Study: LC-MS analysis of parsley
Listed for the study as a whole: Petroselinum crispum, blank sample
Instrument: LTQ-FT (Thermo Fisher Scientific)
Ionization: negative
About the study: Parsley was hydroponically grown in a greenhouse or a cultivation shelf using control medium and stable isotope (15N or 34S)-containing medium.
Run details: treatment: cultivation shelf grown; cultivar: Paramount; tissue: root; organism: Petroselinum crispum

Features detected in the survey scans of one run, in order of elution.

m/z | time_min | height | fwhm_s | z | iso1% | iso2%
567.2296 | 38.88 | 1.9e4 | 15 | 1 | 28 | -
521.2240 | 38.88 | 1.7e4 | 17 | 1 | 23 | -
499.1458 | 38.92 | 1.7e4 | 23 | 1 | 24 | -
381.1766 | 38.92 | 1.4e4 | 19 | - | - | -
487.1457 | 38.95 | 5.7e4 | 25 | 1 | 22 | -
535.1668 | 38.95 | 2.4e4 | 15 | 1 | 23 | -
461.2027 | 38.95 | 1.9e4 | 17 | 1 | 28 | -
651.1563 | 38.99 | 5.5e4 | 17 | 1 | 27 | 8
305.0701 | 38.99 | 2.5e4 | 44 | 1 | 14 | -
537.1977 | 38.99 | 1.6e4 | 21 | 1 | 30 | -
489.1614 | 39.03 | 2.4e4 | 17 | 1 | 23 | -
517.1562 | 39.06 | 6.8e4 | 17 | 1 | 20 | -
811.1934 | 39.06 | 6.6e4 | 17 | 1 | 31 | 8
553.1927 | 39.10 | 5.1e4 | 23 | 1 | 23 | -
583.2032 | 39.13 | 3.3e4 | 19 | 1 | 31 | -
727.2559 | 39.13 | 1.7e4 | 21 | 1 | 42 | -
579.1932 | 39.13 | 1.4e4 | 15 | 1 | 29 | -
593.1510 | 39.13 | 1.3e4 | 17 | 1 | 28 | -
633.2513 | 39.17 | 5.3e4 | 17 | 1 | 26 | 6
463.2549 | 39.17 | 1.6e4 | 15 | - | - | -
498.1617 | 39.20 | 1.4e4 | 23 | 1 | 25 | -
771.1988 | 39.24 | 1.3e4 | 20 | 1 | 49 | -
597.1825 | 39.27 | 1.4e4 | 26 | 1 | 30 | -
725.1562 | 39.30 | 7.1e4 | 16 | 1 | 29 | 9
721.2344 | 39.30 | 2.3e4 | 23 | 1 | 45 | -
681.1670 | 39.30 | 1.3e4 | 15 | 1 | 28 | -
379.1974 | 39.33 | 2.3e4 | 13 | 1 | 20 | -
505.1928 | 39.36 | 5.7e4 | 32 | 1 | 23 | 9
593.2088 | 39.39 | 2.5e4 | 41 | 1 | 32 | -
1391.4500 | 39.42 | 1.3e4 | 18 | 1 | 84 | 40
751.2304 | 39.45 | 3.2e4 | 17 | 1 | 34 | -
560.1443 | 39.45 | 1.5e4 | 23 | 1 | 39 | -
1203.4163 | 39.51 | 6.6e4 | 12 | 1 | 62 | 27
787.2669 | 39.51 | 4.4e4 | 17 | 1 | 38 | 10
1159.4482 | 39.51 | 1.6e4 | 12 | 1 | 54 | 31
526.2147 | 39.51 | 1.3e4 | 17 | 1 | 26 | -
513.1252 | 39.54 | 6.3e4 | 22 | 1 | 23 | -
665.1364 | 39.54 | 3.5e4 | 15 | 1 | 32 | -
779.2771 | 39.54 | 2.9e4 | 29 | 1 | 33 | -
501.1617 | 39.54 | 2.3e4 | 17 | 1 | 36 | -
614.1865 | 39.54 | 1.3e4 | 20 | - | - | -
690.9572 | 39.54 | 1.3e4 | 22 | - | - | -
551.1410 | 39.56 | 1.5e4 | 14 | 1 | 19 | -
467.1197 | 39.59 | 4.4e4 | 22 | 1 | 20 | -
598.2443 | 39.59 | 1.5e4 | 17 | 1 | 27 | -
975.3159 | 39.62 | 4.0e4 | 13 | 1 | 58 | 16
463.2189 | 39.62 | 2.8e4 | 20 | 1 | 20 | -
579.1933 | 39.62 | 1.9e4 | 15 | 1 | 24 | -
837.2657 | 39.62 | 1.8e4 | 15 | 1 | 50 | -
533.1880 | 39.62 | 1.4e4 | 13 | - | - | -
807.2549 | 39.65 | 4.9e4 | 15 | 1 | 40 | 11
299.0595 | 39.65 | 1.7e4 | 29 | - | - | -
525.2194 | 39.68 | 1.8e4 | 33 | - | - | -
543.1644 | 39.70 | 4.3e4 | 22 | 1 | 28 | -
1027.3688 | 39.70 | 3.3e4 | 12 | 1 | 59 | -
1011.3733 | 39.70 | 2.1e4 | 15 | 1 | 55 | -
553.1782 | 39.70 | 2.1e4 | 32 | - | - | -
447.1511 | 39.70 | 1.8e4 | 27 | - | - | -
648.2149 | 39.70 | 1.7e4 | 15 | - | - | -
582.1678 | 39.70 | 1.4e4 | 13 | - | - | -
1089.3478 | 39.73 | 3.1e4 | 12 | 1 | 62 | 24
1101.3334 | 39.73 | 2.5e4 | 12 | 1 | 51 | -
1073.3750 | 39.73 | 1.5e4 | 8 | 1 | 48 | -
636.2302 | 39.76 | 7.1e4 | 19 | 1 | 34 | 6
570.1831 | 39.76 | 7.0e4 | 21 | 1 | 27 | -
644.1471 | 39.76 | 3.8e4 | 21 | - | - | -
859.3252 | 39.76 | 2.9e4 | 14 | 1 | 35 | -
879.2941 | 39.76 | 2.5e4 | 19 | 1 | 42 | -
641.2091 | 39.76 | 2.3e4 | 19 | 1 | 33 | -
375.1451 | 39.76 | 2.3e4 | 15 | 1 | 20 | -
710.1940 | 39.76 | 1.8e4 | 15 | 1 | 35 | -
1163.3140 | 39.76 | 1.8e4 | 12 | 1 | 44 | -
905.2591 | 39.76 | 1.6e4 | 10 | 1 | 33 | -
601.1415 | 39.76 | 1.6e4 | 15 | - | - | -
851.2819 | 39.76 | 1.5e4 | 16 | 1 | 46 | -
979.3474 | 39.76 | 1.5e4 | 14 | 1 | 32 | -
614.1759 | 39.76 | 1.3e4 | 16 | - | - | -
893.2733 | 39.79 | 6.8e4 | 12 | 1 | 42 | -
967.2382 | 39.79 | 2.3e4 | 12 | 1 | 42 | -
617.1280 | 39.79 | 2.0e4 | 21 | 1 | 28 | -
545.1616 | 39.79 | 1.5e4 | 19 | - | - | -
341.0878 | 39.81 | 3.7e4 | 27 | 1 | 19 | -
559.1670 | 39.87 | 4.5e4 | 15 | 1 | 26 | -
499.1461 | 39.87 | 3.1e4 | 29 | 1 | 22 | -
351.1297 | 39.87 | 2.7e4 | 20 | - | - | -
544.1391 | 39.91 | 3.3e4 | 22 | - | - | -
591.1932 | 39.91 | 3.3e4 | 23 | 1 | 25 | -
587.1619 | 39.91 | 2.9e4 | 22 | 1 | 28 | -
727.2454 | 39.91 | 1.4e4 | 19 | - | - | -
649.2349 | 39.94 | 1.5e4 | 22 | 1 | 34 | -
811.1939 | 39.94 | 1.4e4 | 18 | 1 | 40 | -
1029.3624 | 39.94 | 1.3e4 | 22 | 1 | 73 | -
771.2352 | 39.98 | 4.6e4 | 14 | 1 | 34 | 10
385.0777 | 39.98 | 2.2e4 | 25 | 1 | 26 | -
567.2295 | 39.98 | 1.7e4 | 25 | 1 | 32 | -
683.2400 | 40.01 | 4.1e4 | 17 | 1 | 32 | 15
543.1758 | 40.01 | 2.2e4 | 16 | 1 | 23 | -
341.1241 | 40.01 | 1.5e4 | 15 | - | - | -
487.0917 | 40.08 | 5.0e4 | 28 | 1 | 25 | 8
389.1817 | 40.08 | 3.1e4 | 14 | 1 | 21 | -
